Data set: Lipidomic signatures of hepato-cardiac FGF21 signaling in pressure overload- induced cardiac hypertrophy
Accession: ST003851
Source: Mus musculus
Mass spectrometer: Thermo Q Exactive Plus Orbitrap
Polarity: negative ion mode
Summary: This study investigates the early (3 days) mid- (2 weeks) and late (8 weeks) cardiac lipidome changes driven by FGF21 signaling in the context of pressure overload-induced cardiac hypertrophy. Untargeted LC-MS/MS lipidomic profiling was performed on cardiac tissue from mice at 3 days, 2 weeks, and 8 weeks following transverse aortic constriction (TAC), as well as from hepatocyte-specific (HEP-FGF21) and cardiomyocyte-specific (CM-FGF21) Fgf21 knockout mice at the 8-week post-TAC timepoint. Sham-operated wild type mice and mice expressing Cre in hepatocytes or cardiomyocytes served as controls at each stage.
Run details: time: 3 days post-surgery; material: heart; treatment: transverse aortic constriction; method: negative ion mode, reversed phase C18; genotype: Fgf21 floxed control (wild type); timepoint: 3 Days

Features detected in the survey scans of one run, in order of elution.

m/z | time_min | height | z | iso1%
866.6290 | 11.51 | 1.2e5 | 1 | 59
193.0860 | 11.51 | 7.0e4 | - | -
212.9973 | 11.52 | 9.1e4 | - | -
334.8242 | 11.52 | 8.6e4 | - | -
736.5719 | 11.53 | 2.4e5 | 1 | 58
243.9529 | 11.54 | 1.3e5 | - | -
367.0203 | 11.55 | 6.1e4 | - | -
195.0065 | 11.57 | 6.5e4 | - | -
898.4763 | 11.58 | 1.4e5 | - | -
363.0095 | 11.58 | 9.0e4 | - | -
621.0380 | 11.58 | 5.8e4 | - | -
1047.4051 | 11.59 | 6.5e4 | 1 | 98
889.4454 | 11.59 | 6.2e4 | - | -
900.4773 | 11.62 | 2.2e5 | 1 | 34
818.5330 | 11.62 | 7.3e4 | 1 | 58
245.0042 | 11.63 | 1.0e5 | - | -
850.4706 | 11.65 | 2.7e5 | 1 | 59
252.9905 | 11.65 | 7.0e4 | - | -
395.0152 | 11.68 | 7.3e4 | - | -
559.0216 | 11.68 | 7.3e4 | - | -
461.0435 | 11.68 | 5.9e4 | - | -
793.6002 | 11.69 | 8.9e4 | - | -
831.6521 | 11.69 | 6.8e4 | - | -
377.0049 | 11.70 | 6.0e4 | - | -
953.5607 | 11.71 | 1.8e5 | 1 | 36
908.6309 | 11.71 | 1.7e5 | - | -
743.6120 | 11.71 | 1.1e5 | - | -
744.6020 | 11.71 | 7.1e4 | - | -
535.0219 | 11.71 | 6.0e4 | - | -
951.5601 | 11.72 | 1.7e5 | - | -
871.6168 | 11.72 | 9.9e4 | 1 | 53
249.9781 | 11.72 | 6.8e4 | - | -
215.0130 | 11.72 | 6.2e4 | - | -
431.0328 | 11.72 | 5.8e4 | - | -
929.4849 | 11.73 | 1.4e5 | 1 | 47
932.6401 | 11.73 | 7.6e4 | - | -
212.9971 | 11.73 | 6.7e4 | - | -
180.9907 | 11.73 | 6.2e4 | - | -
693.0382 | 11.73 | 5.9e4 | - | -
876.4865 | 11.74 | 2.6e5 | - | -
952.5591 | 11.75 | 2.6e5 | - | -
917.6071 | 11.75 | 1.7e5 | 1 | 64
743.5980 | 11.75 | 1.6e5 | - | -
744.6136 | 11.75 | 8.4e4 | - | -
880.4817 | 11.75 | 8.1e4 | 1 | 67
924.4923 | 11.76 | 8.2e4 | - | -
820.6194 | 11.76 | 6.4e4 | - | -
413.0259 | 11.76 | 5.8e4 | - | -
245.0037 | 11.77 | 7.1e4 | - | -
775.5140 | 11.77 | 5.9e4 | - | -
877.4895 | 11.78 | 1.4e5 | 1 | 31
230.9873 | 11.78 | 6.6e4 | - | -
927.4951 | 11.79 | 6.4e4 | - | -
889.4912 | 11.79 | 5.8e4 | - | -
279.0065 | 11.81 | 6.8e4 | - | -
245.0041 | 11.81 | 6.5e4 | - | -
783.5651 | 11.81 | 6.3e4 | - | -
623.0344 | 11.83 | 6.6e4 | - | -
703.5487 | 11.84 | 7.9e4 | - | -
168.9899 | 11.84 | 6.9e4 | - | -
381.0196 | 11.84 | 6.6e4 | - | -
788.5613 | 11.85 | 2.4e5 | - | -
491.0338 | 11.85 | 5.9e4 | - | -
802.5778 | 11.86 | 1.0e5 | - | -
277.0108 | 11.87 | 6.7e4 | - | -
817.6168 | 11.88 | 1.6e5 | 1 | 33
789.5647 | 11.88 | 1.3e5 | - | -
920.5708 | 11.90 | 6.0e4 | - | -
702.5455 | 11.92 | 1.6e5 | - | -
955.5228 | 11.92 | 1.3e5 | - | -
245.0042 | 11.92 | 7.8e4 | - | -
401.8811 | 11.93 | 1.2e5 | - | -
255.0261 | 11.93 | 6.5e4 | - | -
212.9973 | 11.95 | 1.0e5 | - | -
183.8551 | 11.96 | 6.3e4 | - | -
259.9010 | 11.97 | 2.3e5 | - | -
301.9559 | 11.97 | 1.8e5 | - | -
956.5242 | 11.97 | 6.6e4 | - | -
954.5242 | 11.97 | 6.4e4 | - | -
199.8502 | 11.98 | 2.8e5 | - | -
473.0050 | 11.98 | 5.9e4 | - | -
287.9039 | 11.99 | 2.0e5 | - | -
229.8612 | 11.99 | 1.1e5 | - | -
243.9135 | 11.99 | 8.3e4 | - | -
219.8322 | 11.99 | 7.0e4 | - | -
322.7982 | 11.99 | 7.0e4 | - | -
358.8483 | 12.00 | 8.5e4 | - | -
200.8505 | 12.00 | 7.7e4 | - | -
303.0075 | 12.00 | 7.4e4 | - | -
202.8563 | 12.01 | 1.2e5 | - | -
331.8293 | 12.01 | 8.0e4 | - | -
349.8171 | 12.01 | 6.8e4 | - | -
274.9960 | 12.01 | 6.3e4 | - | -
794.5730 | 12.02 | 1.0e5 | - | -
173.0020 | 12.02 | 6.0e4 | - | -
206.9719 | 12.05 | 7.7e4 | - | -
332.8273 | 12.06 | 2.2e5 | - | -
399.0102 | 12.06 | 6.0e4 | - | -
343.8534 | 12.07 | 1.4e5 | - | -
359.8461 | 12.07 | 1.2e5 | - | -
212.9972 | 12.07 | 8.0e4 | - | -
230.9882 | 12.08 | 7.5e4 | - | -
222.9994 | 12.09 | 1.2e5 | - | -
365.0247 | 12.11 | 7.8e4 | - | -
314.8609 | 12.12 | 1.2e5 | - | -
228.9922 | 12.13 | 6.2e4 | - | -
337.0298 | 12.14 | 1.0e5 | - | -
445.0121 | 12.14 | 6.3e4 | - | -
429.0172 | 12.15 | 6.0e4 | - | -
356.9995 | 12.16 | 8.9e4 | - | -
459.0278 | 12.16 | 6.6e4 | - | -
178.9767 | 12.16 | 5.9e4 | - | -
573.0373 | 12.17 | 6.1e4 | - | -
252.9905 | 12.18 | 6.0e4 | - | -
875.4742 | 12.19 | 2.5e5 | 1 | 50
245.0040 | 12.19 | 8.1e4 | - | -
356.9081 | 12.19 | 6.6e4 | - | -
1004.5910 | 12.19 | 6.5e4 | 1 | 61
313.8631 | 12.19 | 6.1e4 | - | -
826.4707 | 12.20 | 1.4e5 | 1 | 56
874.4763 | 12.20 | 7.8e4 | - | -
900.5959 | 12.21 | 9.3e4 | - | -
171.0063 | 12.21 | 6.3e4 | - | -
547.0583 | 12.21 | 6.1e4 | - | -
894.6246 | 12.22 | 8.3e4 | 1 | 53
187.1060 | 12.22 | 7.3e4 | - | -
758.5620 | 12.22 | 5.8e4 | - | -
519.0267 | 12.23 | 7.6e4 | - | -
772.5872 | 12.24 | 1.0e5 | 1 | 55
212.9973 | 12.24 | 9.9e4 | - | -
245.0039 | 12.24 | 6.7e4 | - | -
187.9772 | 12.25 | 1.2e5 | - | -
822.5805 | 12.25 | 7.9e4 | 1 | 50
983.5408 | 12.26 | 7.0e4 | - | -
757.5588 | 12.29 | 2.1e5 | - | -
946.5858 | 12.29 | 1.3e5 | 1 | 58
836.6200 | 12.29 | 6.1e4 | - | -
238.9945 | 12.30 | 7.6e4 | - | -
230.9880 | 12.30 | 7.5e4 | - | -
367.0041 | 12.30 | 6.2e4 | - | -
980.5394 | 12.32 | 1.8e5 | - | -
982.5396 | 12.34 | 1.8e5 | - | -
527.0151 | 12.34 | 5.9e4 | - | -
340.8601 | 12.35 | 1.3e5 | - | -
212.9969 | 12.35 | 9.3e4 | - | -
298.8656 | 12.36 | 8.9e4 | - | -
978.5750 | 12.36 | 7.7e4 | - | -
401.0422 | 12.36 | 7.3e4 | - | -
397.0111 | 12.37 | 7.0e4 | - | -
270.8707 | 12.37 | 6.6e4 | - | -
257.0052 | 12.38 | 7.5e4 | - | -
392.8384 | 12.38 | 7.3e4 | - | -
212.9972 | 12.39 | 8.5e4 | - | -
334.8243 | 12.41 | 8.2e4 | - | -
173.9250 | 12.44 | 1.9e5 | - | -
249.9780 | 12.44 | 1.2e5 | - | -
353.0246 | 12.44 | 8.6e4 | - | -
361.0110 | 12.44 | 6.8e4 | - | -
943.5002 | 12.44 | 6.0e4 | - | -
375.0092 | 12.44 | 5.9e4 | - | -
678.5296 | 12.46 | 6.3e4 | - | -
245.0040 | 12.47 | 8.3e4 | - | -
358.8483 | 12.48 | 9.6e4 | - | -
301.9559 | 12.49 | 1.7e5 | - | -
627.5325 | 12.49 | 9.8e4 | - | -
212.9973 | 12.49 | 9.0e4 | - | -
769.5597 | 12.49 | 7.8e4 | - | -
796.5783 | 12.50 | 2.2e5 | 1 | 26
726.5263 | 12.50 | 6.4e4 | - | -
359.8462 | 12.51 | 1.4e5 | - | -
331.0030 | 12.51 | 7.0e4 | - | -
768.5561 | 12.53 | 1.4e5 | - | -
844.5870 | 12.53 | 8.7e4 | 1 | 64
230.9881 | 12.56 | 7.7e4 | - | -
349.8172 | 12.58 | 1.2e5 | - | -
216.8455 | 12.58 | 1.1e5 | - | -
183.8551 | 12.58 | 8.7e4 | - | -
322.7982 | 12.62 | 9.6e4 | - | -
324.7953 | 12.62 | 6.8e4 | - | -
288.9040 | 12.62 | 6.5e4 | - | -
243.9135 | 12.64 | 7.5e4 | - | -
882.6245 | 12.65 | 2.8e5 | - | -
883.6279 | 12.68 | 1.5e5 | 1 | 33
283.7818 | 12.69 | 9.6e4 | - | -
199.8637 | 12.71 | 6.8e4 | - | -
446.8043 | 12.72 | 8.1e4 | - | -
210.9161 | 12.72 | 6.4e4 | - | -
190.8583 | 12.73 | 8.9e4 | - | -
243.9529 | 12.75 | 1.0e5 | - | -
212.9972 | 12.75 | 8.9e4 | - | -
729.5645 | 12.76 | 2.9e5 | 1 | 26
802.5772 | 12.78 | 1.6e5 | - | -
276.9235 | 12.78 | 6.2e4 | - | -
212.9973 | 12.79 | 8.2e4 | - | -
161.9124 | 12.80 | 9.1e4 | - | -
202.8622 | 12.81 | 7.3e4 | - | -
197.8558 | 12.82 | 8.0e4 | - | -
908.6407 | 12.83 | 1.1e5 | - | -
277.8749 | 12.83 | 1.0e5 | - | -
221.8292 | 12.83 | 6.3e4 | - | -
456.8332 | 12.84 | 9.0e4 | - | -
256.9064 | 12.85 | 1.9e5 | - | -
260.8991 | 12.86 | 1.1e5 | - | -
340.9409 | 12.86 | 6.3e4 | - | -
399.8869 | 12.86 | 6.2e4 | - | -
202.8563 | 12.87 | 2.7e5 | - | -
244.9169 | 12.87 | 6.0e4 | - | -
219.8322 | 12.91 | 2.0e5 | - | -
200.8507 | 12.91 | 1.7e5 | - | -
229.8612 | 12.91 | 1.6e5 | - | -
183.9162 | 12.92 | 7.7e4 | - | -
226.9087 | 12.93 | 6.8e4 | - | -
491.0339 | 12.95 | 6.0e4 | - | -
217.8776 | 12.96 | 1.1e5 | - | -
244.8970 | 12.96 | 9.9e4 | - | -
569.0240 | 12.96 | 7.3e4 | - | -
332.9984 | 12.98 | 7.4e4 | - | -
503.0155 | 12.98 | 5.9e4 | - | -
800.6270 | 12.99 | 2.4e5 | 1 | 50
373.0109 | 12.99 | 1.6e5 | - | -
246.9998 | 12.99 | 1.2e5 | - | -
243.8992 | 12.99 | 1.1e5 | - | -
368.9996 | 12.99 | 8.9e4 | - | -
335.0141 | 12.99 | 7.9e4 | - | -
230.9882 | 12.99 | 7.5e4 | - | -
435.0076 | 12.99 | 7.1e4 | - | -
240.9902 | 12.99 | 7.1e4 | - | -
563.0335 | 12.99 | 6.9e4 | - | -
495.0285 | 12.99 | 6.7e4 | - | -
435.0276 | 12.99 | 6.3e4 | - | -
559.0411 | 12.99 | 6.1e4 | - | -
704.5458 | 13.00 | 1.4e5 | - | -
212.9973 | 13.00 | 9.9e4 | - | -
227.9066 | 13.00 | 9.4e4 | - | -
245.0043 | 13.00 | 8.4e4 | - | -
399.0266 | 13.00 | 7.0e4 | - | -
914.6044 | 13.02 | 1.3e5 | 1 | 59
626.5293 | 13.02 | 9.6e4 | - | -
315.0078 | 13.02 | 8.1e4 | - | -
281.0057 | 13.02 | 6.5e4 | - | -
200.1185 | 13.03 | 1.2e5 | - | -
234.9996 | 13.03 | 9.7e4 | - | -
433.0120 | 13.03 | 9.6e4 | - | -
202.9929 | 13.03 | 9.6e4 | - | -
297.1627 | 13.03 | 8.5e4 | - | -
403.0214 | 13.03 | 7.9e4 | - | -
224.9950 | 13.03 | 7.3e4 | - | -
515.0517 | 13.03 | 7.3e4 | - | -
350.9891 | 13.03 | 7.1e4 | - | -
607.0229 | 13.03 | 6.4e4 | - | -
297.1533 | 13.03 | 6.1e4 | - | -
449.0067 | 13.03 | 6.0e4 | - | -
296.9973 | 13.03 | 5.8e4 | - | -
714.5454 | 13.04 | 1.1e5 | 1 | 53
662.5741 | 13.04 | 9.3e4 | - | -
417.0172 | 13.04 | 7.2e4 | - | -
379.0205 | 13.04 | 6.0e4 | - | -
208.9835 | 13.04 | 6.0e4 | - | -
231.0060 | 13.04 | 5.8e4 | - | -
812.5824 | 13.06 | 2.4e5 | 1 | 55
844.4812 | 13.06 | 2.1e5 | 1 | 52
892.4872 | 13.06 | 1.8e5 | - | -
782.5720 | 13.06 | 1.2e5 | - | -
467.0139 | 13.06 | 6.2e4 | - | -
473.2829 | 13.07 | 1.6e5 | 1 | 34
387.0267 | 13.07 | 1.2e5 | - | -
308.9981 | 13.07 | 9.9e4 | - | -
812.5434 | 13.07 | 9.3e4 | - | -
1007.5540 | 13.07 | 7.7e4 | - | -
883.4559 | 13.07 | 7.2e4 | - | -
760.5656 | 13.08 | 1.4e5 | 1 | 50
224.9980 | 13.08 | 6.8e4 | - | -
890.6299 | 13.09 | 8.5e4 | 1 | 55
851.5647 | 13.09 | 7.7e4 | - | -
698.5504 | 13.10 | 2.4e5 | 1 | 39
156.8936 | 13.10 | 9.6e4 | - | -
766.5401 | 13.11 | 1.2e5 | - | -
230.9873 | 13.11 | 7.6e4 | - | -
896.6397 | 13.11 | 6.4e4 | - | -
427.0214 | 13.11 | 6.2e4 | - | -
383.0155 | 13.13 | 9.7e4 | - | -
866.5929 | 13.13 | 7.8e4 | - | -
481.0298 | 13.13 | 6.6e4 | - | -
931.6228 | 13.14 | 2.5e5 | 1 | 68
790.5405 | 13.14 | 2.3e5 | 1 | 52
1355.8423 | 13.14 | 1.9e5 | 1 | 92
852.6579 | 13.14 | 1.7e5 | - | -
653.5482 | 13.14 | 1.7e5 | - | -
943.5010 | 13.14 | 1.6e5 | 1 | 46
774.5453 | 13.14 | 1.5e5 | - | -
757.6273 | 13.14 | 1.3e5 | - | -
920.6406 | 13.14 | 1.1e5 | 1 | 67
677.5458 | 13.14 | 1.0e5 | - | -
159.8926 | 13.14 | 8.9e4 | - | -
212.9972 | 13.14 | 8.8e4 | - | -
289.0119 | 13.14 | 7.8e4 | - | -
380.9999 | 13.14 | 6.9e4 | - | -
807.6167 | 13.16 | 1.8e5 | 1 | 51
757.6135 | 13.16 | 1.7e5 | 1 | 42
834.6350 | 13.16 | 1.6e5 | 1 | 58
965.5758 | 13.16 | 1.6e5 | - | -
626.5483 | 13.16 | 1.4e5 | 1 | 51
633.0371 | 13.16 | 7.8e4 | - | -
868.6084 | 13.16 | 7.0e4 | - | -
183.0064 | 13.16 | 6.9e4 | - | -
531.0270 | 13.16 | 6.7e4 | - | -
164.8943 | 13.16 | 6.1e4 | - | -
688.5891 | 13.17 | 2.3e5 | 1 | 58
919.5014 | 13.17 | 9.5e4 | 1 | 55
160.8915 | 13.17 | 8.6e4 | - | -
746.5142 | 13.17 | 6.3e4 | - | -
619.0214 | 13.17 | 5.9e4 | - | -
878.5930 | 13.19 | 2.2e5 | 1 | 61
754.5766 | 13.19 | 1.8e5 | 1 | 41
790.5979 | 13.19 | 1.5e5 | - | -
850.5614 | 13.19 | 1.4e5 | - | -
842.5929 | 13.19 | 1.1e5 | - | -
583.0397 | 13.19 | 7.6e4 | - | -
612.5575 | 13.20 | 1.9e5 | 1 | 48
854.5923 | 13.20 | 8.7e4 | 1 | 52
395.0153 | 13.20 | 6.9e4 | - | -
517.0310 | 13.20 | 6.6e4 | - | -
918.6608 | 13.22 | 1.8e5 | 1 | 67
397.0308 | 13.22 | 7.5e4 | - | -
892.6448 | 13.23 | 2.8e5 | 1 | 47
766.5770 | 13.23 | 9.4e4 | - | -
199.8502 | 13.23 | 7.9e4 | - | -
816.6135 | 13.24 | 1.7e5 | - | -
681.5256 | 13.25 | 1.9e5 | - | -
869.6760 | 13.25 | 1.2e5 | 1 | 61
909.6426 | 13.25 | 6.8e4 | - | -
878.5012 | 13.26 | 2.2e5 | 1 | 40
202.9388 | 13.26 | 1.9e5 | - | -
928.5187 | 13.26 | 1.4e5 | - | -
927.5055 | 13.26 | 9.3e4 | - | -
505.3328 | 13.26 | 9.2e4 | - | -
932.5344 | 13.26 | 7.6e4 | - | -
157.8997 | 13.26 | 6.1e4 | - | -
347.0139 | 13.26 | 6.1e4 | - | -
329.0034 | 13.26 | 6.0e4 | - | -
870.5640 | 13.27 | 2.0e5 | 1 | 55
293.1762 | 13.27 | 1.5e5 | - | -
481.3327 | 13.27 | 1.5e5 | 1 | 48
633.5581 | 13.27 | 1.5e5 | 1 | 42
631.5423 | 13.27 | 8.6e4 | - | -
991.5912 | 13.27 | 6.8e4 | - | -
381.0199 | 13.27 | 6.6e4 | - | -
539.0348 | 13.27 | 6.6e4 | - | -
513.0190 | 13.27 | 6.4e4 | - | -
1100.4345 | 13.27 | 6.3e4 | - | -
317.0064 | 13.27 | 6.0e4 | - | -
623.0344 | 13.27 | 5.9e4 | - | -
359.0144 | 13.27 | 5.9e4 | - | -
808.5859 | 13.29 | 1.7e5 | - | -
941.4764 | 13.29 | 9.3e4 | - | -
783.6300 | 13.29 | 8.0e4 | - | -
860.6505 | 13.29 | 6.9e4 | - | -
477.0181 | 13.29 | 6.3e4 | - | -
833.6320 | 13.29 | 5.9e4 | - | -
832.5874 | 13.30 | 2.3e5 | 1 | 56
1263.8322 | 13.30 | 2.2e5 | - | -
992.5908 | 13.30 | 1.2e5 | 1 | 48
957.6372 | 13.30 | 1.2e5 | 1 | 54
885.6436 | 13.30 | 9.5e4 | - | -
459.3273 | 13.30 | 6.6e4 | - | -
307.0022 | 13.30 | 6.3e4 | - | -
641.5483 | 13.31 | 2.5e5 | 1 | 47
764.5510 | 13.31 | 1.9e5 | - | -
775.5487 | 13.31 | 8.2e4 | - | -
281.0055 | 13.31 | 6.6e4 | - | -
609.0383 | 13.31 | 5.9e4 | - | -
834.5307 | 13.33 | 7.9e4 | - | -
1152.7640 | 13.34 | 1.9e5 | - | -
910.6561 | 13.34 | 8.9e4 | 1 | 59
305.0032 | 13.34 | 6.1e4 | - | -
770.5607 | 13.35 | 2.8e5 | 1 | 33
259.9010 | 13.35 | 2.2e5 | - | -
673.5744 | 13.35 | 7.2e4 | - | -
1211.7519 | 13.35 | 7.0e4 | - | -
343.8534 | 13.35 | 6.5e4 | - | -
499.0207 | 13.35 | 6.4e4 | - | -
712.5661 | 13.36 | 1.6e5 | 1 | 38
732.5559 | 13.36 | 1.6e5 | 1 | 50
774.5820 | 13.36 | 1.3e5 | 1 | 58
244.8971 | 13.36 | 1.1e5 | - | -
190.8583 | 13.36 | 1.0e5 | - | -
192.8554 | 13.36 | 6.4e4 | - | -
215.8453 | 13.37 | 2.0e5 | - | -
872.6398 | 13.37 | 1.9e5 | 1 | 57
199.8502 | 13.37 | 1.5e5 | - | -
202.8563 | 13.37 | 1.5e5 | - | -
243.8992 | 13.37 | 1.5e5 | - | -
401.8813 | 13.37 | 1.2e5 | 1 | 39
217.8776 | 13.37 | 1.0e5 | - | -
161.9124 | 13.37 | 1.0e5 | - | -
851.4744 | 13.37 | 9.6e4 | - | -
301.9559 | 13.37 | 9.6e4 | - | -
277.8749 | 13.37 | 8.5e4 | - | -
245.0041 | 13.37 | 8.0e4 | - | -
802.4711 | 13.37 | 7.6e4 | - | -
